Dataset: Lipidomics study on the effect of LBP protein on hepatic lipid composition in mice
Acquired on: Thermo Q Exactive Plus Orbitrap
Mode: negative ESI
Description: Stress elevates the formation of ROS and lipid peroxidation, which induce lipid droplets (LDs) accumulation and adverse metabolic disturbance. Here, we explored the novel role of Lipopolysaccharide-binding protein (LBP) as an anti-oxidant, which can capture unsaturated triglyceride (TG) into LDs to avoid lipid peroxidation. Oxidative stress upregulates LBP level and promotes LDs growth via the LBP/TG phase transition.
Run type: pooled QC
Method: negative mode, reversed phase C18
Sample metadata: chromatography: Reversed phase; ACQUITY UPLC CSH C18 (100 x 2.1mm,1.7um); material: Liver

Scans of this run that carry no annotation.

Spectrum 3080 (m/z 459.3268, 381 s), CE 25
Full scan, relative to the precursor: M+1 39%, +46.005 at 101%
strong (>33%)	459.3267
weak (<8%)	114.8371,248.9132,252.0764,274.7031,427.1425,429.2127,456.4966

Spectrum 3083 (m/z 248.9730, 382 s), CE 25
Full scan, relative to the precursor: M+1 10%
strong (>33%)	248.9729
weak (<8%)	112.9846,154.9729

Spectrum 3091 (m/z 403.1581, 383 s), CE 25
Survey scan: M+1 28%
strong (>33%)	99.9248,115.9196,116.9273,403.1589
medium (8-33%)	204.8819,242.9494

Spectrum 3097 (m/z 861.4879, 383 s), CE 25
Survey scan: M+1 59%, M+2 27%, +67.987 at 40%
strong (>33%)	279.2321,303.2329,793.5009
medium (8-33%)	281.2480,301.2121
weak (<8%)	110.9143,152.9945,153.1567,257.2305,548.3164

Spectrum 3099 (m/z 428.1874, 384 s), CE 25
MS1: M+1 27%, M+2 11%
strong (>33%)	99.9244,115.9196,227.2218,301.2311,383.1887
medium (8-33%)	89.8842,186.8995

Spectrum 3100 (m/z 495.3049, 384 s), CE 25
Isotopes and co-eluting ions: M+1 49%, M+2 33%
strong (>33%)	301.2280,459.3261
medium (8-33%)	154.9256,159.8370,165.0207,292.0567,424.2731

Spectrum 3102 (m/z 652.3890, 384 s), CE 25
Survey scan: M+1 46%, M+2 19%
strong (>33%)	115.9199,158.9748
medium (8-33%)	116.8936,381.4527,587.7571

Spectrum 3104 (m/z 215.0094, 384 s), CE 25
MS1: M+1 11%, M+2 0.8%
strong (>33%)	215.0092
weak (<8%)	214.9610,214.9701,215.0481,215.0586,215.1275

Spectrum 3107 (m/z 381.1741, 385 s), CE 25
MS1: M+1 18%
strong (>33%)	381.1734
medium (8-33%)	99.9249,116.9275
weak (<8%)	110.9296,115.9199,155.9204,231.1855,236.9368,257.0393,301.2278,369.1731

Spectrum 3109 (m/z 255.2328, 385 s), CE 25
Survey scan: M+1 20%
strong (>33%)	255.2324
weak (<8%)	197.2125

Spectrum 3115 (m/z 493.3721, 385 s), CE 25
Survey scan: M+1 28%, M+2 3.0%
strong (>33%)	493.3719
weak (<8%)	144.8975,301.2016,301.2397,447.2325

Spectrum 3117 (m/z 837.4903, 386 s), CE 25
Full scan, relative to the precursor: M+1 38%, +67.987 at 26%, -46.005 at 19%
strong (>33%)	279.2327,769.5027

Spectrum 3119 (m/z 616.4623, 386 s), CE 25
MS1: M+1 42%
strong (>33%)	350.2369,616.4625
weak (<8%)	301.2284,350.1876

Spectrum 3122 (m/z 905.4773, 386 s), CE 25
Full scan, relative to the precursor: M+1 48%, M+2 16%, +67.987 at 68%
strong (>33%)	279.2328,303.2331,769.5019
medium (8-33%)	241.0115,277.1228,601.2787
weak (<8%)	78.9577,152.9954,223.0012,259.2426,297.0392,301.2139,439.2249,619.2873

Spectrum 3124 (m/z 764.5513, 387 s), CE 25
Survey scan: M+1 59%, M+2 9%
strong (>33%)	764.5507
weak (<8%)	84.9500,115.9200,124.0278,144.9718,160.8131,168.0428,168.8528,174.1688,193.0569,498.7168,563.6608

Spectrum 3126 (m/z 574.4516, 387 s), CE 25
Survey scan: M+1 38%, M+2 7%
strong (>33%)	574.4513
weak (<8%)	143.6090,269.9602,301.2272

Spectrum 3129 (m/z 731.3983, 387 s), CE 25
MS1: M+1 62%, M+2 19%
strong (>33%)	115.9197,158.9747
weak (<8%)	100.9326,230.2209,687.5223

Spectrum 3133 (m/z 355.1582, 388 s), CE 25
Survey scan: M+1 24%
strong (>33%)	355.1579
medium (8-33%)	116.9276,301.2304
weak (<8%)	99.9245,115.9195,300.3467

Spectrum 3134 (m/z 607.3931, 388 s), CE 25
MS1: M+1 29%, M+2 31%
strong (>33%)	277.1223
medium (8-33%)	94.9323,301.2357,370.3120,607.3882
weak (<8%)	137.8302,144.8823,214.0837,554.1548

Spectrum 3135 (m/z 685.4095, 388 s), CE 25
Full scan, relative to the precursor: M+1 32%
strong (>33%)	112.9846

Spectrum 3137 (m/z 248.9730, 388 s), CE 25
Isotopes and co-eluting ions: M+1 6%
strong (>33%)	248.9729
weak (<8%)	112.9845,154.9729

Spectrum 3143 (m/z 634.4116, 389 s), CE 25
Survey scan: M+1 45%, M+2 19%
strong (>33%)	227.0533,277.1226,278.1248,301.2210,308.1425,374.8859

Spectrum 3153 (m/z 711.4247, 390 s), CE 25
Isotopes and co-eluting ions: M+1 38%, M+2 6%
strong (>33%)	112.9845
weak (<8%)	139.0058,226.7767,301.2224,494.7640,575.4500

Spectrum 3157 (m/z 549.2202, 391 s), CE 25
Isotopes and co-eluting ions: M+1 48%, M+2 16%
strong (>33%)	87.6504,126.2173,246.1177,503.2141

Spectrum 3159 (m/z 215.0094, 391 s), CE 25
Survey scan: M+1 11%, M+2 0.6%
strong (>33%)	215.0093
weak (<8%)	214.9610,214.9704,215.0483,215.0586,215.1281

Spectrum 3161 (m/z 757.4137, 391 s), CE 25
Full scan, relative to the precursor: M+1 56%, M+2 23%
strong (>33%)	115.9197,158.9747
weak (<8%)	100.9322,110.9335,229.9124,301.2272

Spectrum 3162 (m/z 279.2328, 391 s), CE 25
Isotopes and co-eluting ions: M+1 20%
strong (>33%)	279.2327
weak (<8%)	110.9353

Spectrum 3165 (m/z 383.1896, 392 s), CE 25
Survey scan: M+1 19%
strong (>33%)	383.1891
medium (8-33%)	99.9247,116.9279,301.2268
weak (<8%)	96.1262,115.9202,297.9210

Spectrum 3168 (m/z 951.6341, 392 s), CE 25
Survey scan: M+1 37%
strong (>33%)	277.1219
medium (8-33%)	110.9352,126.0197,145.9491,152.9945,201.9584,333.3079,410.9753,941.5876

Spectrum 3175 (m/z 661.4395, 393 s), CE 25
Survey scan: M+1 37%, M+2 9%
strong (>33%)	661.4400
weak (<8%)	199.1126,301.2186,388.0572

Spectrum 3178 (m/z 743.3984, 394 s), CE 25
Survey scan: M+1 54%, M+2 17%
strong (>33%)	115.9196,158.9747
medium (8-33%)	100.9327,301.2108
weak (<8%)	110.9385,197.2146,253.2136,255.2319,277.2182,279.2334,464.0173

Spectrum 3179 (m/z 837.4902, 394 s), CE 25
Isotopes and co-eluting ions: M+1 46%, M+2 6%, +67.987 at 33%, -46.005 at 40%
strong (>33%)	279.2328,769.5037
weak (<8%)	277.2180,281.2481

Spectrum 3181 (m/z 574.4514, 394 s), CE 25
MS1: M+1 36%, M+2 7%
strong (>33%)	574.4509
weak (<8%)	143.6081

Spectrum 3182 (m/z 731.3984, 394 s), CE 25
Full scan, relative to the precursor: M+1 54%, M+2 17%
strong (>33%)	115.9197,158.9746
medium (8-33%)	100.9327
weak (<8%)	110.9349,157.0550,177.9567,190.7921,301.2407,356.8356,560.6360,729.6513

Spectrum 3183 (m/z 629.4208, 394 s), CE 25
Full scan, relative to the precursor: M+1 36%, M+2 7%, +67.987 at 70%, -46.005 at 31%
strong (>33%)	277.1228
medium (8-33%)	130.0321,146.0822,259.1126,301.2176,323.2950,382.3151

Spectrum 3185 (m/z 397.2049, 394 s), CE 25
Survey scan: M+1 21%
strong (>33%)	397.2053
medium (8-33%)	116.9276
weak (<8%)	99.9244,115.9196,146.9222,192.9283,239.1581,352.4142,353.2150,367.1946,385.2055

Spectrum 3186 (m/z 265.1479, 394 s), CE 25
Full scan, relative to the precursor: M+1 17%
strong (>33%)	265.1477
weak (<8%)	96.9589

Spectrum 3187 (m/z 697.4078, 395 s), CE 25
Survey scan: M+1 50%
strong (>33%)	112.9846
weak (<8%)	116.8360,230.1220,301.2246

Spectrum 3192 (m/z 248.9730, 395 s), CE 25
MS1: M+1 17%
strong (>33%)	248.9729
weak (<8%)	112.9846,154.9727

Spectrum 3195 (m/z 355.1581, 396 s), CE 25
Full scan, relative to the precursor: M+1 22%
strong (>33%)	355.1578
medium (8-33%)	99.9248,116.9275,227.0399
weak (<8%)	95.0167,102.9249,108.0101,115.9201,227.0174,301.2193,343.1544

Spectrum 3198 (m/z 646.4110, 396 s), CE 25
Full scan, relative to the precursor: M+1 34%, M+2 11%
strong (>33%)	129.9149,301.2216
medium (8-33%)	126.2007,172.6478,221.6024,446.1246

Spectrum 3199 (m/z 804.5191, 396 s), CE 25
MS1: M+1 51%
strong (>33%)	281.2497,744.5522,804.5125
medium (8-33%)	252.7695,255.2361,301.2034,301.2338,343.2278,356.0547,384.3871,478.2901,547.8870,626.9800,645.7042

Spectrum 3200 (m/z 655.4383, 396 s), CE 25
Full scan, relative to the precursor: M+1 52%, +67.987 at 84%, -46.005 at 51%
strong (>33%)	277.1230
medium (8-33%)	77.1101,110.9272,262.9810,301.2060,301.2421,349.3107,386.3098,415.3322

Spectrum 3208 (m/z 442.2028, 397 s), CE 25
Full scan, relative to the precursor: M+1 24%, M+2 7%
strong (>33%)	99.9246,115.9195,144.9225,301.2313,397.2046
medium (8-33%)	108.9490,144.8857,252.0638,301.1970

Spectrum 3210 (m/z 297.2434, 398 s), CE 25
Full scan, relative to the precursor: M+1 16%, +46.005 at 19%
strong (>33%)	297.2433
weak (<8%)	168.0460

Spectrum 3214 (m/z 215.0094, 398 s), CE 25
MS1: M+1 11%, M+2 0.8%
strong (>33%)	215.0093
weak (<8%)	214.9706,215.0585,215.1279

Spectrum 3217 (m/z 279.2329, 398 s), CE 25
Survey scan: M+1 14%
strong (>33%)	279.2327
weak (<8%)	243.0616

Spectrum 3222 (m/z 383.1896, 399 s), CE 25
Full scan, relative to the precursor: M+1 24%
strong (>33%)	383.1891
medium (8-33%)	99.9245,116.9274,301.2004,301.2370
weak (<8%)	271.8372,279.0310,340.9158

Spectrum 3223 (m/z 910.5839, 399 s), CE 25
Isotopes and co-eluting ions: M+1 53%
strong (>33%)	283.2643
medium (8-33%)	168.0431,297.2212,341.2126,508.3432,832.5441

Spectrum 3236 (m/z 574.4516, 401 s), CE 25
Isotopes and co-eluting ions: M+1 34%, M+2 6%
strong (>33%)	574.4509
weak (<8%)	574.6639

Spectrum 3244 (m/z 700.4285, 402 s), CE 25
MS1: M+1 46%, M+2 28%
strong (>33%)	112.9842,283.9835,301.2146,569.4585

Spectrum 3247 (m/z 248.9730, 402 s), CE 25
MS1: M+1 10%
strong (>33%)	248.9729
weak (<8%)	112.9846,154.9727

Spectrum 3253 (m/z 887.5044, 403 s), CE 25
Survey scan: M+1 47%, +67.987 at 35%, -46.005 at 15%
strong (>33%)	279.2326,329.2485,819.5196
medium (8-33%)	285.2592,303.2346,844.9489
weak (<8%)	125.8330,168.0234,191.9733,209.0997,330.8799,378.7523,766.6686,822.6902

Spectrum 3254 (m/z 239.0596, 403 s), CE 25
strong (>33%)	223.0280
medium (8-33%)	102.9558,195.1387,227.0294
weak (<8%)	221.0816,236.0331

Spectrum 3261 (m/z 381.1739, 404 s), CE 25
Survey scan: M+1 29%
strong (>33%)	381.1733
medium (8-33%)	99.9248,116.9276
weak (<8%)	115.9197,194.2298,301.2108,309.0337

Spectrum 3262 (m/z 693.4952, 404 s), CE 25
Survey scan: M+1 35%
strong (>33%)	301.2272
medium (8-33%)	81.0891,216.8811,435.3869,466.0738

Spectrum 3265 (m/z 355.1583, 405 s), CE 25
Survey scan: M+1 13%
strong (>33%)	355.1579
medium (8-33%)	116.9273
weak (<8%)	99.9244,115.9191,301.2198,343.1600

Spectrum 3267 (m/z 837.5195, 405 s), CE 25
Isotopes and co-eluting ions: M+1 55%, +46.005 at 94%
strong (>33%)	277.2171,837.5173
medium (8-33%)	110.9294,113.0236,197.2074,279.2333,327.2321,575.0707,769.4969
weak (<8%)	169.0490,321.8678

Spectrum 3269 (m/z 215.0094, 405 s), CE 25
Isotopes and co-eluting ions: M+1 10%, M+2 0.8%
strong (>33%)	215.0093
weak (<8%)	214.9606,214.9705,215.0484,215.0579,215.1274

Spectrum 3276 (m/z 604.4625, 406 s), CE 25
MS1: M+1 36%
strong (>33%)	604.4622
weak (<8%)	132.9991,136.0124,151.1121,168.0599,480.3501

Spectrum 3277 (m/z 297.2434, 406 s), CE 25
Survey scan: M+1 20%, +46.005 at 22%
strong (>33%)	297.2430
weak (<8%)	226.7911

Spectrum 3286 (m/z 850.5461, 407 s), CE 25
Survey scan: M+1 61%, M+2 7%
strong (>33%)	165.1278,225.1484,255.2329
medium (8-33%)	211.1327,227.1285,301.2175,327.2325,480.3068,704.4556,790.5464
weak (<8%)	209.1173,322.7642,766.8938,841.5998

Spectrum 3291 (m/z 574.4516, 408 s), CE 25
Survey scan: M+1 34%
strong (>33%)	574.4515
weak (<8%)	97.0788,144.9009,301.2308

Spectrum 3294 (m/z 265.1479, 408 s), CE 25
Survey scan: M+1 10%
strong (>33%)	265.1478
weak (<8%)	96.9589

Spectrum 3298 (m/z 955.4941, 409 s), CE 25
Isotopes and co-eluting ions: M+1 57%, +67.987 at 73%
strong (>33%)	281.2482,327.2323,819.5177
medium (8-33%)	283.2432,301.2236
weak (<8%)	253.7342,279.2336,293.1481,329.2488,387.7588,491.8796,494.5218,558.4922,887.5298

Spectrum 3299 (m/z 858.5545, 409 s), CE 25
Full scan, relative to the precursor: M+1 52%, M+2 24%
strong (>33%)	241.0120,255.2329,279.2321,301.2201,317.2115,480.3079
medium (8-33%)	144.8990,152.9960,196.2013,197.2296,223.0005,280.2335,375.1577,798.6658

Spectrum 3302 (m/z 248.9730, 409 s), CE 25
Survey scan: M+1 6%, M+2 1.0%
strong (>33%)	248.9729
weak (<8%)	112.9846,154.9729

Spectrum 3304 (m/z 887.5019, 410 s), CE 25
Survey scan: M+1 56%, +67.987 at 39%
strong (>33%)	281.2484,327.2326,819.5188
medium (8-33%)	113.0234,283.2426
weak (<8%)	75.0076,91.0570,152.9950,229.1965,279.2329,281.2122,329.2481,559.2922,577.3031

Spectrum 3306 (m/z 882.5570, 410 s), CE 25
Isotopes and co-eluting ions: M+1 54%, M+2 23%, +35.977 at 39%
strong (>33%)	255.2333,480.3079
medium (8-33%)	224.0694,241.0112,297.2224,341.2125,822.5396
weak (<8%)	78.9581,152.9951,229.2568,229.2776,241.1939,303.2339,304.2370

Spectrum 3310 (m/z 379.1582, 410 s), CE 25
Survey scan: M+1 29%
strong (>33%)	174.9549,379.1579
medium (8-33%)	99.9245,115.9196,116.9277,301.2226
weak (<8%)	144.9002,242.9437,375.1280

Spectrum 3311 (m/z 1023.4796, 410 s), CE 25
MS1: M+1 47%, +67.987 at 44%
strong (>33%)	281.2478,327.2329,819.5187
medium (8-33%)	283.2430,887.5291
weak (<8%)	144.9030,195.2289,197.2292,307.9522,308.9675,738.9777

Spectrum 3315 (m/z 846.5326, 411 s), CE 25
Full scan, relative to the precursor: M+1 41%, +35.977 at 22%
strong (>33%)	251.2006,295.2276,303.2329,304.2368,327.2322,331.2645,332.2678,786.5342,846.5368
medium (8-33%)	168.0426,283.2386,283.2672,301.2157,476.2774

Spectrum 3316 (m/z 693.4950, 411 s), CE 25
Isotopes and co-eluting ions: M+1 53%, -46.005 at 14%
strong (>33%)	84.5147,89.4337,94.5145,94.5213,122.5575,152.7678,162.8265,197.2379,230.1187

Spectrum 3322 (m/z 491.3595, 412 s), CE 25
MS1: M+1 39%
strong (>33%)	110.9230,168.0317,244.2190,301.2249,313.1538,391.4666

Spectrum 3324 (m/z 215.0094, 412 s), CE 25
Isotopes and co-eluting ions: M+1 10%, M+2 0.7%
strong (>33%)	215.0093
weak (<8%)	214.9601,215.1277

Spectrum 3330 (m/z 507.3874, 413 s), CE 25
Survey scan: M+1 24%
strong (>33%)	507.3878
weak (<8%)	128.0064,195.1953,220.9235,282.2520,310.3369,390.9241

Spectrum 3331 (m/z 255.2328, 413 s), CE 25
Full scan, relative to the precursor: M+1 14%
strong (>33%)	255.2325
weak (<8%)	87.0202

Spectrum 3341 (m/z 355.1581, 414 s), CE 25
strong (>33%)	355.1575
medium (8-33%)	99.9246,116.9275,301.2202
weak (<8%)	115.9199,162.1504

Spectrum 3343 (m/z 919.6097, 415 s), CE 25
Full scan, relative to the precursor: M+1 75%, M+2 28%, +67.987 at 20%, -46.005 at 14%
strong (>33%)	277.1224
medium (8-33%)	112.9851,146.0815,301.2161,613.4877
weak (<8%)	120.9273,239.8111,344.9853,439.4442

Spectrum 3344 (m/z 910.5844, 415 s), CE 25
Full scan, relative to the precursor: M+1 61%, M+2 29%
strong (>33%)	112.9843,283.2647,341.2095
medium (8-33%)	110.9298,158.1488,277.1215,297.2240,439.9691,463.9230

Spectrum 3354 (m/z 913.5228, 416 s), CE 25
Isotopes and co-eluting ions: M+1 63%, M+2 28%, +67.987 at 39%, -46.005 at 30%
strong (>33%)	301.2208,303.2331,331.2645,845.5313
medium (8-33%)	175.9985,401.8581,555.0430

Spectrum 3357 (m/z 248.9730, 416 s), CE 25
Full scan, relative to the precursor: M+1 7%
strong (>33%)	248.9730
weak (<8%)	112.9846,154.9730

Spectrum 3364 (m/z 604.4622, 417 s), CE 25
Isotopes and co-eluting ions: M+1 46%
strong (>33%)	604.4619
weak (<8%)	81.0257,105.0104,301.2316,367.7792,585.6392

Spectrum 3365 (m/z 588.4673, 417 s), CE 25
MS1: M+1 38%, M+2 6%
strong (>33%)	588.4672
weak (<8%)	147.1138,172.9464,301.2324,303.2327,528.3085

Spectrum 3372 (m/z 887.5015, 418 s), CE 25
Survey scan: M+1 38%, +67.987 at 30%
strong (>33%)	281.2485,327.2329,819.5187
medium (8-33%)	283.2406,283.2693,284.2670,827.5552
weak (<8%)	168.0441,231.9025,317.2144,329.2493,518.6302,809.5467

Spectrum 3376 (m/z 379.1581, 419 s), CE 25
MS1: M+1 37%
strong (>33%)	379.1582
medium (8-33%)	99.9254,115.9197,116.9274,174.9546,301.2170
weak (<8%)	211.2426,279.9088,375.1277

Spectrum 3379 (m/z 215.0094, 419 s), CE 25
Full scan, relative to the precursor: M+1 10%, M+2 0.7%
strong (>33%)	215.0093
weak (<8%)	214.9600,215.1270

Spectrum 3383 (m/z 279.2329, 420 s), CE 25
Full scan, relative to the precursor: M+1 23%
strong (>33%)	279.2327
weak (<8%)	201.2373

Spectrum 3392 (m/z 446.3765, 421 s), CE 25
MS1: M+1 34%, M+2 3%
strong (>33%)	446.3765
weak (<8%)	109.8739,162.9731,174.9552,301.2098,310.0517,380.2397,407.3141

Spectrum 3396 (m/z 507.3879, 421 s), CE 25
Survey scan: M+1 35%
strong (>33%)	507.3875
weak (<8%)	282.2505,301.2304,338.0015,360.8099,461.9041,482.1118

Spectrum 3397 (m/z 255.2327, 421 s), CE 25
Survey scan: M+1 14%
strong (>33%)	255.2327
weak (<8%)	226.2117
